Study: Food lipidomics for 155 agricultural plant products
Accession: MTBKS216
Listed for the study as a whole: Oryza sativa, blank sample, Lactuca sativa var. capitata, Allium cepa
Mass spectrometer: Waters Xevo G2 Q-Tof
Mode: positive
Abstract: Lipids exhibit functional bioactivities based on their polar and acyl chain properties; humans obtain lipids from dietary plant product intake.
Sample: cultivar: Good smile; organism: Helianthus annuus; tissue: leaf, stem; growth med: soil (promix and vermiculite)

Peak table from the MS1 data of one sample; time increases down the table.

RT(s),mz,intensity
400,889.7674,3.4e2
400,118.0880,3.2e2
400,190.9583,8.2e2
400,628.5852,6.2e2
400,857.6865,5.0e2
400,710.4784,4.0e2
400,1058.8217,3.6e2
400,749.5922,3.2e2
400,782.5733,1.4e3
400,894.5386,1.2e3
400,756.5481,1.0e3
400,1024.8036,5.3e2
400,716.5276,4.7e2
401,622.6072,7.3e2
401,715.4919,6.3e2
401,887.7526,6.2e2
401,929.6295,5.1e2
401,1436.9672,3.5e2
401,739.6918,1.1e3
401,896.6865,8.8e2
401,887.7382,7.9e2
401,912.7510,4.4e2
401,780.5488,1.3e3
401,1027.8197,1.1e3
401,1461.9481,6.0e2
401,868.6904,5.5e2
401,888.7669,4.4e2
401,874.6567,4.2e2
401,892.5592,3.9e2
401,536.4337,3.8e2
402,928.7730,9.4e2
402,896.7105,6.5e2
402,844.5950,5.4e2
402,698.6470,4.7e2
402,593.4672,3.4e2
402,894.5551,7.4e2
402,338.3431,7.3e2
402,785.5749,4.9e2
402,681.6123,4.1e2
402,910.7458,3.8e2
402,781.5775,3.4e2
402,535.5050,4.3e2
402,392.2878,3.8e2
402,929.6102,3.4e2
402,828.6525,3.1e2
403,190.9604,6.2e2
403,899.7215,5.5e2
403,856.6307,4.4e2
403,858.6889,3.7e2
403,710.4743,3.7e2
403,629.6006,3.1e2
403,1460.9746,8.9e2
403,691.5149,7.3e2
403,1445.9687,6.7e2
403,581.4690,4.6e2
403,909.5288,3.6e2
403,716.5134,6.2e2
403,1468.9408,5.5e2
403,190.9519,5.1e2
403,279.1621,4.2e2
403,697.4728,3.5e2
403,885.7196,1.1e3
403,762.6923,7.6e2
403,703.6168,5.1e2
403,688.4670,4.6e2
403,886.7767,3.6e2
403,748.6962,3.5e2
404,712.4912,1.5e3
404,873.7147,1.2e3
404,111.0906,5.3e2
404,842.6370,4.1e2
404,785.5396,4.1e2
404,869.6871,3.5e2
404,1025.7991,3.2e2
404,898.7066,1.4e3
404,1464.9716,1.3e3
404,169.1337,6.4e2
404,628.6019,4.7e2
404,888.7354,3.8e2
404,552.4381,6.6e2
404,897.7048,5.9e2
404,842.6583,5.7e2
405,899.7312,1.2e3
405,722.6550,1.1e3
405,188.9572,7.5e2
405,1461.9556,6.3e2
405,783.5654,4.8e2
405,852.6194,4.2e2
405,519.4847,3.5e2
405,183.1483,3.4e2
405,851.6277,7.0e2
405,594.4752,5.0e2
405,392.2840,3.2e2
405,760.5886,3.2e2
405,519.4713,5.2e2
405,695.4607,4.8e2
405,167.0344,6.3e2
405,1447.9598,4.9e2
405,895.5537,4.5e2
405,886.6691,3.8e2
405,597.4868,3.7e2
405,1446.9371,3.3e2
405,907.5315,3.2e2
406,670.6350,5.5e2
406,750.6920,4.4e2
406,900.7419,4.0e2
406,573.4945,3.7e2
406,780.5345,1.0e3
406,873.6463,8.5e2
406,843.6825,7.0e2
406,896.7051,6.2e2
406,575.4953,5.4e2
406,558.5196,5.2e2
406,606.5852,4.6e2
406,857.6731,4.0e2
406,128.1073,3.8e2
406,894.5524,9.5e2
406,147.9324,8.5e2
406,868.6809,5.3e2
406,1438.9997,4.3e2
406,170.1297,9.9e2
406,892.5441,7.9e2
406,1058.7972,5.7e2
406,169.1338,3.8e2
406,751.6344,3.7e2
406,844.6342,3.7e2
406,909.5217,3.6e2
407,580.4627,7.5e2
407,338.3441,4.4e2
407,697.4793,4.4e2
407,858.5128,3.8e2
407,783.5829,3.6e2
407,576.4990,3.3e2
407,1008.8040,6.9e2
407,712.5119,6.3e2
407,688.5139,5.6e2
407,673.4801,3.4e2
407,846.6966,3.4e2
407,885.7067,1.1e3
407,1465.9683,9.8e2
407,873.7024,8.5e2
407,1057.7900,8.1e2
407,710.4647,5.0e2
407,129.1015,4.5e2
407,535.5082,3.9e2
407,689.4869,3.3e2
407,872.6381,1.2e3
407,1054.8415,1.1e3
407,713.4964,7.5e2
407,856.6742,7.2e2
407,612.4918,6.4e2
407,710.6446,6.3e2
407,889.7121,4.4e2
407,692.5097,4.2e2
407,1440.9678,3.8e2
407,869.6916,3.5e2
408,781.5639,7.2e2
408,715.5070,6.7e2
408,907.5116,6.2e2
408,1445.9216,6.2e2
408,856.5261,5.3e2
408,670.6482,3.7e2
408,149.9324,1.1e3
408,782.5572,9.2e2
408,580.4729,4.8e2
408,844.6212,4.0e2
408,595.4938,8.5e2
408,1438.9785,5.0e2
408,750.7074,4.2e2
408,897.7208,4.1e2
408,125.1067,3.8e2
408,188.9635,3.6e2
409,756.5579,9.5e2
409,855.5184,8.3e2
409,700.6653,5.8e2
409,619.5752,5.1e2
409,563.5476,4.2e2
409,581.4669,4.0e2
409,670.6231,4.0e2
409,900.7587,3.5e2
409,872.7137,1.2e3
409,149.0249,9.3e2
409,688.4937,8.9e2
409,716.5215,7.0e2
409,857.5233,6.8e2
409,874.5825,4.3e2
409,1445.9557,3.9e2
409,892.5224,5.6e2
409,766.6343,4.6e2
409,1467.9403,4.5e2
409,580.4630,3.5e2
409,690.5078,1.6e3
409,169.1315,3.4e2
410,759.5711,1.0e3
410,188.9570,7.8e2
410,1469.9526,6.4e2
410,695.4685,4.9e2
410,1078.8446,4.4e2
410,748.6140,4.3e2
410,907.2714,3.2e2
410,188.9601,8.1e2
410,593.6098,6.8e2
410,554.4371,4.2e2
410,713.5048,3.7e2
410,697.4788,3.4e2
410,886.7214,6.5e2
410,696.6476,4.8e2
410,896.7155,4.6e2
410,673.4834,4.2e2
410,766.6601,3.3e2
410,171.1502,3.2e2
410,906.2610,9.6e2
410,563.5370,8.1e2
410,593.6266,6.4e2
410,844.5953,3.8e2
410,717.5287,3.7e2
410,908.6576,3.5e2
410,864.7227,3.3e2
411,873.5800,1.4e3
411,1466.9819,1.1e3
411,756.5363,7.2e2
411,111.0938,5.2e2
411,645.5810,5.0e2
411,895.5420,5.0e2
411,620.6008,4.3e2
411,792.5519,4.1e2
411,147.9310,8.4e2
411,740.7254,4.4e2
412,1448.9640,7.6e2
412,907.5369,3.6e2
412,486.7664,1.4e3
412,970.5169,1.3e3
412,170.1247,5.8e2
412,188.9500,4.1e2
412,548.5190,4.0e2
413,715.4997,8.8e2
413,1438.9895,8.8e2
413,485.7674,7.3e2
413,563.5751,5.9e2
413,628.5934,4.5e2
413,869.6815,3.5e2
413,886.6214,3.4e2
414,485.7613,1.4e3
414,972.5374,9.9e2
414,297.2617,9.8e2
414,872.7131,9.5e2
414,1445.9471,8.9e2
414,615.6073,7.9e2
414,778.5265,6.4e2
414,829.6909,5.8e2
414,782.5289,4.8e2
414,757.5711,4.3e2
414,1011.8615,3.9e2
414,171.1526,3.2e2
415,487.2667,8.4e2
415,813.6538,7.9e2
415,842.6503,6.2e2
415,691.5087,6.1e2
415,1052.8707,5.7e2
415,829.7152,5.6e2
415,580.4530,5.5e2
415,1467.9151,5.1e2
415,392.2883,4.0e2
415,1470.9528,3.3e2
415,1447.9580,1.2e3
415,722.7023,7.7e2
415,814.6632,6.7e2
415,616.6079,5.9e2
415,1467.9624,4.0e2
416,574.5741,1.2e3
416,884.7031,8.4e2
416,892.5453,6.5e2
416,975.8012,5.0e2
417,714.4956,1.4e3
417,756.5490,8.0e2
417,1078.8383,4.6e2
417,779.6498,4.4e2
417,171.1474,3.4e2
417,844.6146,3.1e2
417,170.1321,1.1e3
417,887.7382,4.4e2
417,1445.9279,4.3e2
417,552.4318,3.9e2
417,842.6601,3.7e2
417,734.6646,1.2e3
417,899.7053,1.1e3
417,1466.9974,9.6e2
417,391.2986,5.8e2
418,391.2799,1.3e3
418,1011.8320,1.1e3
418,886.7216,1.0e3
418,778.5351,6.3e2
418,873.7037,6.2e2
418,894.5277,6.0e2
418,892.5255,5.4e2
418,1051.8757,4.8e2
418,848.2929,4.3e2
418,1460.9552,4.0e2
418,812.6673,7.6e2
418,688.4829,7.6e2
418,760.5820,6.6e2
418,1011.8507,5.6e2
418,169.1350,5.4e2
418,846.2841,4.7e2
418,118.0895,3.1e2
418,580.4631,1.4e3
418,147.9356,1.0e3
418,894.5541,7.8e2
418,759.5774,6.8e2
418,1463.9436,6.1e2
419,847.2989,8.1e2
419,1467.9853,7.8e2
419,907.5118,4.4e2
419,338.3456,4.3e2
419,392.2970,4.2e2
419,885.7021,6.6e2
419,856.6868,6.3e2
419,757.5593,5.8e2
419,597.4884,4.8e2
419,779.5379,4.6e2
419,1439.0052,3.8e2
419,129.1059,3.8e2
419,728.6351,3.6e2
419,548.5117,3.3e2
419,392.2829,3.2e2
419,873.5737,1.1e3
419,581.4589,7.9e2
419,337.2688,5.4e2
419,884.7337,4.4e2
419,886.7609,4.2e2
420,764.7086,1.2e3
420,170.1339,9.3e2
420,750.6924,6.5e2
420,781.5702,4.6e2
420,1447.9306,4.5e2
420,547.5158,4.2e2
420,493.4947,9.0e2
420,763.6918,6.3e2
420,727.6232,5.8e2
420,620.6328,3.8e2
421,1447.9818,7.9e2
421,443.3670,5.2e2
421,895.5661,4.7e2
421,425.4086,4.2e2
421,1438.9604,3.7e2
421,510.5250,3.6e2
422,633.5957,1.5e3
422,747.6062,1.2e3
422,687.6277,7.1e2
423,872.7091,7.9e2
423,673.4893,4.8e2
424,888.7660,1.2e3
424,691.4956,8.0e2
424,756.5598,5.7e2
424,715.5020,5.1e2
424,899.7296,5.0e2
426,884.7145,8.5e2
426,1441.9905,7.6e2
426,688.4878,7.1e2
426,714.5364,7.0e2
426,872.6475,6.9e2
426,883.6856,5.4e2
426,203.1789,5.3e2
426,190.9640,4.3e2
426,842.6721,4.2e2
426,338.3400,3.8e2
426,163.1492,3.6e2
426,695.4775,3.5e2
427,599.5542,7.7e2
427,191.1088,7.5e2
427,149.1319,5.9e2
427,868.6718,5.7e2
427,712.4590,5.3e2
427,169.1367,5.2e2
427,691.5226,4.9e2
427,580.4514,4.4e2
427,842.6966,3.3e2
427,409.3823,3.3e2
427,784.5709,3.1e2
429,1006.8076,1.3e3
429,896.6805,7.5e2
429,894.7409,5.7e2
429,151.0788,4.5e2
429,1449.9813,4.0e2
429,710.4713,3.8e2
429,299.2719,3.2e2
430,1440.9850,1.1e3
430,1447.9592,6.5e2
430,656.6053,5.6e2
430,1021.8189,4.5e2
430,905.7374,4.3e2
431,699.6668,8.8e2
431,1080.8627,7.2e2
431,710.4860,6.4e2
431,139.0443,3.5e2
432,748.6793,7.1e2
432,902.0222,3.6e2
432,392.2816,4.0e2
433,576.5854,7.9e2
433,852.7064,7.3e2
